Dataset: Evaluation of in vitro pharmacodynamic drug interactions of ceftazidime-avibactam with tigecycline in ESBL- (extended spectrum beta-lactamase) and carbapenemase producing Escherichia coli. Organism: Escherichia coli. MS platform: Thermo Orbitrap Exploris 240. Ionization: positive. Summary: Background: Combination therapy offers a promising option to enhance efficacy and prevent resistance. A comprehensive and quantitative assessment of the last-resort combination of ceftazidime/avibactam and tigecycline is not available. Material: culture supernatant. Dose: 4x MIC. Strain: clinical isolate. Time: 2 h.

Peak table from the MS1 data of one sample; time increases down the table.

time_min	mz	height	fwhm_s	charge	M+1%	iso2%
14.10	120.0654	2.6e6	7	-	-	-
14.10	230.1498	9.6e5	8	1	14	-
14.10	249.1578	8.1e5	8	-	-	-
14.11	72.0807	3.6e6	12	-	-	-
14.11	489.2413	7.6e5	5	-	-	-
14.13	405.2091	1.1e6	5	1	14	-
14.13	405.1979	7.7e5	5	1	17	-
14.13	393.1986	6.8e5	5	2	33	-
14.14	88.0392	2.1e6	12	1	3	-
14.14	503.3185	9.5e5	7	1	30	-
14.14	74.0599	8.5e5	29	-	-	-
14.14	371.0250	8.5e5	8	-	-	-
14.14	252.1630	6.8e5	7	2	33	-
14.14	559.7884	6.5e5	8	-	-	-
14.16	130.0861	2.6e6	32	-	-	-
14.17	186.0161	6.7e6	12	1	3	1
14.19	361.1829	4.4e6	6	1	15	3
14.19	304.1614	2.3e6	6	1	12	-
14.19	275.1713	1.2e6	7	1	11	-
14.19	303.1774	8.7e5	9	1	13	-
14.20	425.2143	3.8e6	6	1	19	3
14.22	262.1509	8.2e6	6	1	9	-
14.22	532.2723	8.3e5	6	1	24	-
14.25	718.8649	2.4e6	13	2	67	-
14.25	84.0807	8.3e5	5	-	-	-
14.26	573.2987	1.9e6	7	1	29	-
14.26	222.6557	7.3e5	9	2	19	-
14.26	186.1236	6.9e5	6	-	-	-
14.26	347.1925	6.5e5	11	-	-	-
14.28	163.1076	6.2e6	7	1	6	-
14.28	333.1879	1.4e6	7	1	14	12
14.28	494.3082	9.9e5	13	1	26	-
14.28	318.2134	9.7e5	7	1	17	-
14.28	145.0970	8.9e5	7	-	-	-
14.28	128.0705	8.4e5	12	-	-	-
14.28	531.2520	6.0e5	5	-	-	-
14.30	90.0548	3.7e6	6	-	-	-
14.30	261.1556	1.2e6	6	1	14	-
14.30	84.0806	8.8e5	5	-	-	-
14.30	529.7405	6.2e5	8	2	59	-
14.31	338.1821	3.8e6	6	1	17	-
14.31	275.2076	9.8e5	17	1	13	-
14.33	258.1447	1.1e6	6	1	11	-
14.34	90.0548	3.3e6	4	-	-	-
14.34	285.1654	2.1e6	8	1	10	-
14.34	190.6181	1.4e6	4	2	17	-
14.34	668.9931	1.1e6	13	-	-	-
14.34	377.2030	7.1e5	6	-	-	-
14.36	104.0705	1.9e6	6	-	-	-
14.39	297.0480	3.3e6	9	1	7	-
14.39	310.1759	3.1e6	6	1	19	-
14.39	328.0630	1.2e6	6	-	-	-
14.39	570.7852	9.3e5	10	1	19	-
14.40	118.0861	5.7e6	16	-	-	-
14.40	132.0654	1.6e6	48	-	-	-
14.40	87.0997	7.1e5	191	-	-	-
14.42	652.8198	1.3e6	8	2	59	-
14.42	669.3273	1.0e6	15	3	77	-
14.43	90.0548	3.6e6	5	-	-	-
14.43	447.2306	1.3e6	7	1	19	-
14.43	699.8513	1.1e6	8	2	68	-
14.43	590.8064	1.0e6	11	2	63	-
14.47	89.1072	3.2e6	4	1	8	-
14.47	391.1935	2.5e6	8	1	12	-
14.47	322.7080	1.4e6	9	2	27	-
14.48	199.1315	7.4e6	11	2	23	-
14.48	90.0548	3.9e6	4	-	-	-
14.48	70.0650	3.5e6	6	-	-	-
14.48	190.6182	3.2e6	10	2	21	-
14.48	360.1988	2.9e6	6	1	14	-
14.48	120.0654	2.6e6	28	-	-	-
14.48	319.1721	1.3e6	6	-	-	-
14.48	419.2374	7.9e5	7	1	19	-
14.48	793.5028	6.2e5	6	1	49	-
14.50	613.3296	6.4e5	25	-	-	-
14.51	104.0705	2.1e6	11	-	-	-
14.51	84.0807	9.2e5	27	-	-	-
14.51	397.2418	8.8e5	9	-	-	-
14.51	672.4030	6.4e5	5	1	24	-
14.53	416.2978	6.7e6	11	1	17	-
14.53	208.6526	4.7e6	11	2	22	-
14.53	700.4089	6.1e5	6	-	-	-
14.56	551.3030	3.7e6	6	1	26	-
14.56	277.1525	1.3e6	6	-	-	-
14.56	607.3150	8.6e5	6	1	43	-
14.56	259.1288	8.5e5	6	-	-	-
14.57	305.1584	1.6e6	6	-	-	-
14.57	298.1370	8.2e5	7	-	-	-
14.57	361.1827	6.0e5	7	-	-	-
14.59	266.1660	1.9e6	14	2	23	-
14.59	531.3245	1.1e6	14	1	25	-
14.59	251.1663	9.9e5	7	2	20	-
14.61	222.6556	7.9e5	7	2	24	-
14.62	639.8121	9.9e5	10	2	67	-
14.64	218.1498	4.8e6	6	1	11	-
14.64	235.1421	1.0e6	5	-	-	-
14.65	118.0861	5.2e6	5	-	-	-
14.65	147.1127	4.9e6	15	-	-	-
14.65	90.0548	3.7e6	39	-	-	-
14.65	276.1658	2.4e6	7	1	10	-
14.65	216.1341	1.2e6	6	1	7	-
14.65	115.0865	8.3e5	28	-	-	-
14.65	256.1266	6.5e5	5	-	-	-
14.67	104.0705	2.1e6	6	-	-	-
14.67	363.1873	8.5e5	7	1	15	-
14.68	225.1445	6.2e5	7	-	-	-
14.68	333.1767	6.1e5	7	1	20	-
14.70	118.0861	5.5e6	13	-	-	-
14.70	257.0532	6.6e5	9	-	-	-
14.71	291.1660	1.1e6	7	1	12	-
14.71	471.3287	6.5e5	8	1	27	-
14.73	503.3185	9.3e5	8	1	25	-
14.73	494.2460	7.6e5	15	2	51	-
14.74	132.0654	1.2e6	4	-	-	-
14.74	427.0951	9.8e5	6	1	15	-
14.74	402.2094	6.8e5	8	1	20	-
14.74	510.2159	6.1e5	6	1	28	-
14.76	275.1713	3.7e6	6	1	10	-
14.76	303.1774	2.6e6	6	1	11	-
14.76	828.4019	1.0e6	13	2	81	-
14.76	287.0637	7.5e5	9	-	-	-
14.77	70.0649	3.4e6	6	-	-	-
14.77	316.6898	2.8e6	10	2	29	-
14.77	388.2918	1.3e6	7	1	18	-
14.79	72.0807	4.8e6	10	-	-	-
14.79	248.1604	4.0e6	6	1	9	-
14.79	132.0654	1.3e6	12	-	-	-
14.79	100.0756	1.0e6	140	-	-	-
14.80	287.1482	8.6e5	8	2	23	-
14.80	632.3720	7.4e5	10	1	39	-
14.83	262.1397	6.1e6	6	1	10	-
14.83	719.8546	2.5e6	12	2	70	-
14.83	104.0705	2.1e6	9	-	-	-
14.83	573.2888	7.2e5	9	1	31	-
14.85	290.1457	5.8e6	6	1	11	-
14.85	147.1127	3.9e6	12	-	-	-
14.85	480.2393	1.2e6	13	3	78	-
14.85	433.2040	8.8e5	6	1	20	-
14.85	294.6767	7.4e5	6	2	23	-
14.87	416.2979	2.0e6	8	1	23	-
14.87	208.6526	2.0e6	6	2	16	-
14.87	374.2761	1.7e6	7	1	20	-
14.88	217.1182	1.3e6	6	1	12	-
14.88	84.0807	9.5e5	10	-	-	-
14.88	405.1979	7.4e5	6	1	18	-
14.88	235.1421	7.0e5	6	-	-	-
14.88	119.1178	6.5e5	7	-	-	-
14.90	377.1667	9.2e5	6	1	16	-
14.90	445.3132	7.2e5	9	1	24	-
14.90	431.2360	7.0e5	6	1	14	-
14.91	513.2720	6.6e5	9	2	67	-
14.96	261.1557	1.1e6	6	-	-	-
14.96	436.7328	8.9e5	12	2	45	-
14.96	390.2095	6.4e5	6	-	-	-
14.97	361.1829	2.5e6	6	1	16	-
15.02	147.1127	3.5e6	3	-	-	-
15.02	84.0807	7.4e5	5	-	-	-
15.05	391.1823	3.0e6	6	1	16	-
15.05	333.1767	6.2e5	6	1	20	-
15.06	281.1513	7.4e5	8	1	10	-
15.08	304.1613	6.1e6	6	1	12	-
15.08	315.7002	8.4e5	9	2	23	-
15.10	147.1127	3.6e6	14	-	-	-
15.10	103.1229	2.6e6	25	-	-	-
15.11	150.0582	4.0e6	32	-	-	-
15.11	104.0705	2.2e6	8	-	-	-
15.11	187.1076	1.3e6	8	1	9	-
15.11	74.0599	9.1e5	13	-	-	-
15.13	276.1552	7.4e6	6	1	11	-
15.13	174.1348	3.8e6	7	1	6	-
15.13	84.0807	8.0e5	11	-	-	-
15.14	363.1874	8.1e5	6	1	14	-
15.16	104.0705	2.0e6	7	-	-	-
15.16	325.1604	1.3e6	6	1	14	-
15.19	118.0861	5.3e6	6	-	-	-
15.19	555.2883	7.8e5	9	2	65	-
15.20	290.1458	8.0e5	6	1	10	-
15.22	732.3520	1.0e6	19	2	95	-
15.22	488.5709	8.9e5	22	3	71	-
15.23	194.6495	2.1e6	8	2	20	-
15.26	146.1287	2.4e6	8	1	6	-
15.26	473.3443	1.6e6	10	1	27	-
15.28	84.0807	7.8e5	7	-	-	-
15.28	129.1021	7.1e5	14	-	-	-
15.29	118.0861	6.1e6	10	-	-	-
15.29	72.0807	4.1e6	17	-	-	-
15.29	104.0705	2.1e6	23	-	-	-
15.34	262.1508	1.2e6	6	1	9	-
15.34	494.2461	1.1e6	9	2	39	-
15.34	489.3392	8.8e5	7	1	21	-
15.36	517.3341	2.6e6	8	1	22	3
15.36	499.7542	7.9e5	16	2	46	-
15.40	383.2400	1.8e6	7	1	19	-
15.40	74.0599	8.4e5	9	-	-	-
15.40	84.0807	6.0e5	6	-	-	-
15.40	528.7749	6.0e5	13	1	19	-
15.42	436.7146	9.6e5	13	2	43	-
15.42	555.2640	8.4e5	13	-	-	-
15.43	166.0862	7.0e6	31	-	-	-
15.43	234.1448	4.1e6	6	1	10	-
15.45	70.0650	4.0e6	43	-	-	-
15.45	120.0654	2.5e6	22	-	-	-
15.45	120.0807	1.7e6	246	-	-	-
15.45	132.0654	1.5e6	6	-	-	-
15.47	103.1229	2.0e6	49	-	-	-
15.48	555.5982	7.6e5	16	-	-	-
15.48	832.3918	6.3e5	16	-	-	-
15.50	147.1127	3.0e6	8	-	-	-
15.50	703.0184	9.4e5	18	3	110	-
15.51	462.2564	2.0e6	11	2	45	-
15.53	215.6478	1.4e6	8	2	29	-
15.54	118.0861	5.6e6	11	-	-	-
15.54	90.0548	3.3e6	5	-	-	-
15.54	84.0807	6.1e5	8	-	-	-
15.56	273.0482	1.5e6	10	1	7	-
15.56	381.2245	1.2e6	8	1	16	-
15.57	416.2980	1.3e6	9	1	19	-
15.57	547.2909	1.1e6	11	2	54	-
15.57	208.6526	8.6e5	9	2	21	-
15.57	527.2813	6.5e5	15	3	86	-
15.59	74.0599	8.3e5	6	-	-	-
15.60	557.2858	6.4e5	14	1	20	-
15.62	293.1356	7.7e5	7	1	15	-
15.62	195.1509	6.4e5	5	-	-	-
15.66	618.8071	9.4e5	12	2	56	-
15.66	250.1219	6.8e5	6	-	-	-
15.68	388.2745	6.1e5	6	-	-	-
15.70	582.2990	4.6e6	13	2	58	-
15.70	704.8493	7.8e5	11	2	59	-
15.71	186.1362	6.3e6	7	2	17	-
15.71	410.2738	6.4e5	7	1	14	-
15.73	118.0862	5.4e6	6	-	-	-
15.74	201.6448	1.5e6	8	2	26	-
15.76	402.2823	2.6e6	7	1	20	-
15.79	70.0650	4.0e6	10	-	-	-
15.85	120.0654	2.2e6	6	-	-	-
15.85	74.0599	8.0e5	14	-	-	-
15.87	118.0862	5.8e6	9	-	-	-
15.88	70.0650	4.0e6	5	-	-	-
15.88	147.1127	3.0e6	16	-	-	-
15.91	526.2981	4.9e6	8	1	22	4
15.91	263.6529	1.1e6	6	2	27	-
15.93	271.6615	8.1e5	6	2	19	-
15.94	179.1284	5.9e6	7	2	16	-
15.94	246.1812	1.5e6	10	1	13	-
15.94	375.2732	1.3e6	8	-	-	-
15.94	84.0807	7.2e5	33	-	-	-
15.96	70.0650	4.0e6	9	-	-	-
15.96	381.2244	2.6e6	9	1	13	-
15.97	118.0861	5.4e6	6	-	-	-
15.97	120.0654	2.3e6	12	-	-	-
15.97	115.0865	8.0e5	184	-	-	-
15.97	396.2580	7.5e5	8	1	14	-
15.99	374.2881	6.2e5	9	-	-	-
16.00	191.1158	7.3e5	8	-	-	-
16.00	225.1444	6.6e5	7	-	-	-
16.00	461.3080	6.5e5	9	-	-	-
16.03	259.1708	8.7e6	7	2	25	-
16.05	147.1127	2.7e6	17	-	-	-
16.14	118.0861	6.1e6	16	-	-	-
16.14	70.0650	4.2e6	18	-	-	-
16.14	72.0807	3.9e6	14	-	-	-
16.14	120.0654	2.4e6	14	-	-	-
16.14	104.0705	2.2e6	23	-	-	-
16.16	402.2821	7.1e6	8	1	17	3
16.17	201.6447	3.7e6	7	2	17	-
16.17	284.1715	2.4e6	8	1	12	-
16.20	674.8386	1.1e6	13	2	80	-
16.20	413.2140	7.8e5	8	1	15	-
16.22	72.0807	3.9e6	12	-	-	-
16.23	461.3079	1.3e6	8	1	21	-
16.27	369.1259	1.2e6	7	1	16	10
16.30	309.1718	8.4e5	8	2	25	-
16.33	388.2917	1.4e6	10	1	21	-
16.36	118.0861	6.2e6	7	-	-	-
16.37	438.2710	1.1e6	8	-	-	-
16.39	312.1777	5.3e6	7	1	13	-
16.39	156.5925	1.3e6	7	2	14	-
16.39	229.1479	6.9e5	9	2	26	-
16.42	104.0705	2.3e6	11	-	-	-
16.45	118.0861	5.1e6	10	-	-	-
16.49	447.2348	3.6e6	8	1	24	3
16.49	72.0807	3.2e6	6	-	-	-
16.52	118.0861	5.6e6	8	-	-	-
16.52	74.0599	9.8e5	21	-	-	-
16.56	374.2760	4.8e6	8	1	22	2
16.57	72.0806	3.9e6	6	-	-	-
16.57	103.1229	1.7e6	41	-	-	-
16.57	84.0806	6.3e5	10	-	-	-
16.59	70.0650	4.3e6	25	-	-	-
16.59	90.0548	3.7e6	33	-	-	-
16.59	120.0654	2.5e6	22	-	-	-
16.59	131.1178	8.7e5	201	-	-	-
16.59	133.0316	8.4e5	30	1	7	-
16.60	100.0756	1.1e6	149	-	-	-
16.60	306.1535	6.7e5	8	1	14	-
16.60	285.1687	6.4e5	10	-	-	-
16.62	266.1610	1.1e6	11	-	-	-
16.63	207.1107	7.9e5	8	2	17	-
16.65	413.2142	3.0e6	6	1	19	-
16.65	84.0807	6.1e5	17	-	-	-
16.66	86.0963	8.6e6	7	-	-	-
16.74	223.9889	9.2e5	8	-	-	-
16.76	110.0086	3.2e6	10	1	13	14
16.76	120.0654	2.2e6	9	-	-	-
16.76	152.0359	1.8e6	10	1	11	6
16.76	265.0155	1.3e6	9	1	22	28
16.76	128.0191	1.1e6	10	1	13	16
16.76	169.0457	1.1e6	9	1	7	18
16.76	241.9995	9.2e5	9	1	24	27
16.76	123.0402	8.2e5	11	1	14	15
16.76	73.5317	7.5e5	8	-	-	-
16.76	94.0450	7.1e5	8	-	-	-
16.82	86.0963	8.6e6	6	-	-	-
16.85	147.1127	2.2e6	6	-	-	-
16.86	118.0861	5.9e6	19	-	-	-
16.86	70.0650	3.9e6	8	-	-	-
16.86	104.0705	2.2e6	29	-	-	-
16.91	683.8237	1.0e6	17	2	69	-
16.92	413.2254	2.6e6	7	1	17	-
16.92	207.1163	6.4e5	7	-	-	-
16.95	90.0548	3.6e6	11	-	-	-
16.95	130.0861	1.1e6	23	-	-	-
16.97	70.0650	3.7e6	5	-	-	-
16.97	84.0807	7.2e5	22	-	-	-
17.00	306.1535	1.5e6	11	-	-	-
17.00	567.3355	1.1e6	7	1	32	-
17.02	156.0766	3.7e6	9	1	6	-
17.03	70.0650	4.0e6	4	-	-	-
17.03	285.1688	2.1e6	9	1	8	-
17.03	266.1611	1.5e6	9	1	12	-
17.05	322.1274	6.3e5	10	1	25	-
17.08	70.0650	4.1e6	37	-	-	-
17.08	150.0582	3.9e6	14	-	-	-
17.08	90.0548	3.7e6	30	-	-	-
17.08	147.1127	2.5e6	17	-	-	-
17.09	118.0861	6.1e6	13	-	-	-
17.09	72.0807	4.0e6	13	-	-	-
17.09	104.0705	2.2e6	7	-	-	-
17.09	131.1177	8.9e5	142	-	-	-
17.09	74.0599	8.4e5	9	-	-	-
17.12	491.7874	1.1e6	14	2	53	-
17.15	72.0807	3.8e6	9	-	-	-
17.26	86.0963	8.6e6	9	-	-	-
17.26	72.0806	3.7e6	4	-	-	-
17.35	404.2502	1.9e6	8	1	19	-
17.38	118.0861	5.7e6	11	-	-	-
17.38	133.0316	8.0e5	50	-	-	-
17.45	74.0599	8.7e5	13	-	-	-
17.45	376.2553	6.4e5	37	-	-	-
17.46	438.2708	3.5e6	12	1	23	3
17.48	72.0806	3.2e6	6	-	-	-
17.49	104.0705	1.8e6	7	-	-	-
17.49	219.6391	1.1e6	14	-	-	-
17.54	90.0548	3.3e6	5	-	-	-
17.58	104.0705	1.8e6	5	-	-	-
17.61	150.0582	3.5e6	23	-	-	-
17.61	74.0599	8.4e5	25	-	-	-
17.64	118.0861	5.3e6	10	-	-	-
17.64	90.0548	3.6e6	16	-	-	-
17.64	104.0705	1.8e6	5	-	-	-
17.72	303.2137	6.6e5	22	1	14	-
17.74	86.0963	6.9e6	5	-	-	-
17.74	150.0581	3.6e6	6	-	-	-
17.78	104.0705	1.8e6	7	-	-	-
17.80	86.0963	6.8e6	8	-	-	-
17.80	147.1127	1.4e6	6	-	-	-
17.80	132.0654	1.3e6	18	-	-	-
17.84	86.0963	6.6e6	4	-	-	-
17.84	150.0582	3.4e6	4	-	-	-
17.84	103.1229	9.4e5	43	-	-	-
17.86	104.0705	1.8e6	6	-	-	-
17.89	72.0806	3.1e6	6	-	-	-
17.91	150.0581	3.7e6	4	-	-	-
17.91	76.0392	7.3e5	5	-	-	-
17.94	118.0861	4.9e6	10	-	-	-
17.94	104.0705	1.7e6	6	-	-	-
18.01	150.0582	3.5e6	8	-	-	-
18.01	100.0756	8.8e5	15	-	-	-
18.03	118.0861	4.5e6	5	-	-	-
18.11	118.0861	4.8e6	6	-	-	-
18.11	72.0806	3.0e6	9	-	-	-
18.14	147.1127	1.1e6	26	-	-	-
18.14	74.0599	7.7e5	40	-	-	-
18.17	76.0392	8.5e5	5	-	-	-
18.18	150.0582	3.7e6	9	-	-	-
18.18	90.0548	3.7e6	23	-	-	-
18.20	132.0654	1.4e6	6	-	-	-
18.21	100.0756	8.3e5	6	-	-	-
18.23	72.0807	2.8e6	14	-	-	-
18.24	86.0963	5.5e6	4	-	-	-
18.26	133.0316	6.6e5	30	-	-	-
18.29	86.0963	5.6e6	6	-	-	-
18.29	150.0582	3.5e6	14	-	-	-
18.35	118.0861	4.6e6	11	-	-	-
18.35	90.0548	3.5e6	9	-	-	-
18.35	104.0705	1.6e6	10	-	-	-
18.38	86.0963	5.4e6	6	-	-	-
18.40	90.0548	3.5e6	5	-	-	-
18.46	118.0861	4.6e6	4	-	-	-
